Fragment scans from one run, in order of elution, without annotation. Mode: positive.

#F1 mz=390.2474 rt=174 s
m/z	intensidade
74.098	260
107.085	237
112.079	247
138.098	224
153.018	301
203.155	247
253.164	260
258.135	251
266.070	256
310.098	265
315.130	384
356.141	242
361.079	237
369.099	251
371.113	256
373.183	434
375.134	288
377.242	256
387.255	228
388.161	320
388.229	365
390.251	1000

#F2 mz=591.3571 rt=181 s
m/z	intensidade
114.092	329
142.085	1000
143.082	113
157.101	129
189.135	113
215.105	115
227.174	212
228.173	120
249.096	129
264.104	108
270.108	117
325.011	108
395.103	133
438.212	154
464.068	122
478.272	170
517.142	108
527.329	113
536.183	108
564.663	110
568.505	122
581.280	108

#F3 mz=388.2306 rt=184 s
m/z	intensidade
91.017	84
105.064	86
118.063	84
127.035	88
179.065	107
184.075	105
188.145	117
189.123	95
198.132	93
208.116	93
217.079	91
242.159	82
253.082	89
265.983	84
276.196	88
302.117	88
312.032	86
342.174	99
343.099	107
346.106	91
377.211	91
388.230	1000

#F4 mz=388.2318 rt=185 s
m/z	intensidade
105.070	31
108.080	32
111.074	29
134.957	29
135.079	37
178.039	29
180.087	29
189.099	29
197.107	47
207.146	31
208.081	30
214.994	29
222.131	32
244.105	30
286.137	33
309.219	35
329.724	34
343.088	53
371.227	30
386.154	30
386.236	33
388.231	1000

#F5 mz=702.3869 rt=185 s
m/z	intensidade
202.088	99
218.042	98
236.172	84
265.078	98
316.164	132
372.291	96
387.199	129
397.185	120
398.214	84
410.214	110
424.157	94
430.930	112
438.312	84
484.060	84
519.167	89
532.892	84
570.253	89
637.730	89
649.647	94
700.379	110
700.801	101
702.383	1000

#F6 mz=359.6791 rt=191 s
m/z	intensidade
119.090	91
121.066	88
159.114	84
160.068	81
210.145	98
211.063	98
228.115	104
246.920	77
259.130	100
270.137	81
270.196	88
273.099	82
275.086	79
279.072	84
290.066	81
321.697	98
336.108	93
341.173	88
346.162	84
349.685	111
350.668	77
359.676	1000

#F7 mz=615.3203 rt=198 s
m/z	intensidade
213.142	101
233.145	80
258.103	85
281.080	102
289.122	80
314.223	84
362.180	77
375.011	89
455.261	84
497.258	101
497.330	89
512.249	79
527.265	90
528.263	90
541.267	122
555.275	75
569.274	402
570.275	172
571.308	104
594.283	87
613.295	204
615.313	1000

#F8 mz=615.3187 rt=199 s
m/z	intensidade
183.065	34
219.093	48
345.208	61
356.149	32
363.210	57
393.115	31
436.279	38
441.171	37
483.264	40
489.318	45
490.303	41
520.224	34
527.258	31
528.261	49
529.287	34
555.283	87
569.281	79
570.277	39
586.262	33
587.289	51
613.296	130
615.317	1000

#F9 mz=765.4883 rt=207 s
m/z	intensidade
120.063	86
175.075	75
239.152	74
252.187	70
304.155	78
359.108	70
366.146	72
378.244	77
396.045	74
436.211	75
467.052	75
474.335	88
475.109	66
532.732	70
632.310	81
684.246	72
694.981	70
712.250	80
712.728	75
737.838	72
763.475	595
765.488	1000

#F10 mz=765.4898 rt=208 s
m/z	intensidade
260.134	55
302.138	69
307.123	57
314.135	62
328.919	52
339.133	60
461.696	60
472.323	53
493.167	59
534.226	50
580.066	55
609.911	49
631.149	55
650.211	50
681.261	63
684.324	63
691.209	58
692.277	65
708.600	53
763.287	49
763.463	59
765.487	1000

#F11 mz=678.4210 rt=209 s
m/z	intensidade
166.071	182
174.091	189
255.113	162
283.196	169
285.102	193
286.115	152
316.155	253
317.163	149
318.157	145
348.191	348
387.187	209
396.104	166
397.177	314
409.211	162
413.227	179
421.166	213
457.259	155
495.248	149
524.254	193
578.251	186
676.340	169
678.422	1000

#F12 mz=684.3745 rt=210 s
m/z	intensidade
132.084	16
194.091	20
293.214	19
297.163	16
316.164	95
320.161	22
329.114	17
387.206	38
395.213	17
397.186	35
413.178	16
421.243	17
494.268	19
544.282	17
578.294	16
615.842	17
638.283	16
680.440	36
681.437	47
682.353	181
682.444	77
684.373	1000

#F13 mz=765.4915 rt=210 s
m/z	intensidade
135.082	39
221.136	36
226.082	38
331.106	43
351.675	40
382.257	40
399.212	35
402.275	52
407.180	40
472.132	36
474.333	61
475.347	106
494.020	36
513.027	41
526.831	44
543.168	44
562.385	40
641.258	38
684.370	35
748.297	43
763.473	64
765.485	1000

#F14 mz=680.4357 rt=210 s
m/z	intensidade
172.132	102
198.099	104
209.125	110
260.163	108
276.299	114
316.167	198
320.159	242
330.144	106
352.033	114
380.814	130
387.200	236
397.188	242
438.199	98
457.237	110
477.093	100
521.300	124
555.084	100
615.269	176
658.105	100
665.278	106
678.415	818
680.432	1000

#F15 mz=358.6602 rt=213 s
m/z	intensidade
122.065	97
134.100	149
191.116	91
203.082	115
218.869	97
222.054	129
236.108	97
240.027	84
245.127	89
259.053	80
265.185	82
273.077	102
279.195	100
280.194	80
340.105	82
341.001	102
345.666	87
352.105	82
355.721	84
356.176	87
356.210	115
358.657	1000

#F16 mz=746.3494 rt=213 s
m/z	intensidade
109.099	133
240.197	167
264.172	237
268.190	1000
269.195	280
270.195	113
381.277	771
382.278	507
383.280	128
438.212	208
439.213	98
480.346	98
565.396	352
680.454	105
684.371	115
685.380	118
700.334	380
701.337	197
703.341	107
726.488	142
744.345	98
746.350	480

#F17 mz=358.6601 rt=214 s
m/z	intensidade
121.065	117
134.095	78
139.052	53
140.075	60
154.100	47
160.076	69
164.068	65
175.970	63
191.116	43
223.010	43
230.077	45
243.098	50
245.136	49
271.100	45
273.083	48
279.203	55
304.120	61
306.043	45
313.197	48
324.143	53
356.720	59
358.658	1000

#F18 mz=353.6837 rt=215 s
m/z	intensidade
121.066	185
158.050	34
175.042	71
179.095	34
183.059	37
206.084	85
224.096	60
230.059	41
237.072	38
265.104	36
286.098	37
299.091	53
304.120	54
311.161	36
321.005	38
327.100	35
345.707	48
350.674	433
351.082	35
351.174	1000
351.678	369
352.180	186

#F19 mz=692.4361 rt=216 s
m/z	intensidade
121.063	66
134.099	73
152.073	43
196.095	36
209.122	42
263.046	38
270.174	39
299.184	41
327.110	55
358.665	94
359.157	39
369.214	60
373.260	82
428.270	40
454.178	39
642.050	37
689.341	64
689.857	36
690.375	77
690.821	37
690.869	62
692.434	1000

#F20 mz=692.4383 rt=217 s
m/z	intensidade
134.096	33
172.117	12
206.116	12
217.132	12
298.184	15
318.194	21
336.152	12
347.174	12
350.670	12
358.659	27
359.663	13
362.684	12
374.112	14
427.265	70
454.268	25
514.326	12
614.115	12
668.475	12
689.847	21
690.430	22
690.860	15
692.435	1000

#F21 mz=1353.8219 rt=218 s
m/z	intensidade
492.343	14
680.436	15
684.373	1000
685.377	420
686.378	125
687.386	40
692.435	99
693.439	30

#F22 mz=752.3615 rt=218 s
m/z	intensidade
199.131	59
212.103	53
237.162	56
298.039	54
298.187	56
308.076	51
350.672	59
440.127	63
448.167	53
465.711	51
632.350	71
638.356	100
639.405	59
683.315	62
684.373	1000
685.373	434
686.375	56
706.353	93
707.355	79
708.349	56
708.392	123
749.300	60

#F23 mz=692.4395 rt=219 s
m/z	intensidade
121.066	13
154.094	10
206.118	14
260.166	20
266.177	13
288.156	12
298.178	19
350.683	15
358.653	15
362.692	16
373.246	12
396.226	13
419.254	11
427.270	17
429.288	9
433.277	11
454.271	13
472.756	9
545.371	11
689.347	11
690.353	10
692.436	1000

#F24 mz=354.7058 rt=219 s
m/z	intensidade
121.068	62
196.131	63
206.935	59
214.110	57
219.933	78
234.135	70
240.095	64
251.130	59
282.149	57
283.135	68
300.170	58
307.235	69
310.134	57
311.681	59
322.129	58
325.664	57
332.673	57
351.675	80
352.171	148
352.677	124
353.169	80
354.704	1000

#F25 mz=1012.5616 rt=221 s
m/z	intensidade
350.674	112
351.177	67
645.367	40
672.877	63
674.375	52
674.874	42
681.366	1000
681.447	50
681.719	48
681.865	807
682.371	555
682.621	44
682.866	129
683.365	59
683.859	44
684.372	91
684.903	65
685.394	150
685.904	129
706.348	64
707.348	44
716.322	50

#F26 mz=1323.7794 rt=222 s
m/z	intensidade
134.096	55
270.178	37
294.185	36
295.180	40
298.180	593
299.184	213
300.184	32
369.216	136
454.270	1000
455.275	298
456.279	62
645.363	614
646.363	469
647.372	80
648.369	65
655.352	40
662.393	89
663.388	54
684.376	50
685.377	50
686.377	52
692.422	30

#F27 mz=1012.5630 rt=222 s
m/z	intensidade
298.183	52
347.712	50
350.673	88
350.728	65
351.179	60
454.263	72
653.788	53
668.238	49
674.871	56
681.370	779
681.870	1000
682.370	581
682.863	143
683.358	61
683.870	79
684.383	86
685.396	53
685.890	87
686.905	53
706.354	50
708.414	49
1010.557	52

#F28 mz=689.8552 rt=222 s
m/z	intensidade
121.067	37
266.174	69
354.704	92
355.202	44
355.716	35
358.162	25
358.659	68
359.159	35
359.198	22
359.659	37
362.693	44
363.187	32
379.255	50
399.307	25
454.266	29
492.351	42
645.371	24
685.374	54
685.892	27
686.381	1000
687.382	354
689.846	78

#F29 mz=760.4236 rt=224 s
m/z	intensidade
134.100	86
189.124	73
246.158	70
266.181	70
312.687	71
341.177	75
400.203	71
423.153	79
427.282	89
515.320	71
668.773	114
686.325	70
692.440	1000
693.437	340
693.501	111
694.455	129
695.406	78
710.386	70
714.426	156
716.312	100
744.220	73
751.344	79

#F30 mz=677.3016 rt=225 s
m/z	intensidade
121.101	69
196.134	67
246.139	72
252.196	63
261.130	81
270.208	297
288.922	64
316.156	73
383.287	160
385.216	63
385.286	138
399.188	66
459.862	73
517.857	67
555.292	97
557.306	64
580.229	63
583.279	69
590.253	66
649.264	90
675.186	64
677.297	1000

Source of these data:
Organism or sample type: Cyanobacteria
Mass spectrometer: maXis
Preparation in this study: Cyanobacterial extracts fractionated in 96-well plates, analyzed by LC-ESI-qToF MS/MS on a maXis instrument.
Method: LC-ESI-qToF MS/MS, maXis
Study: Cyanobacteria
Accession: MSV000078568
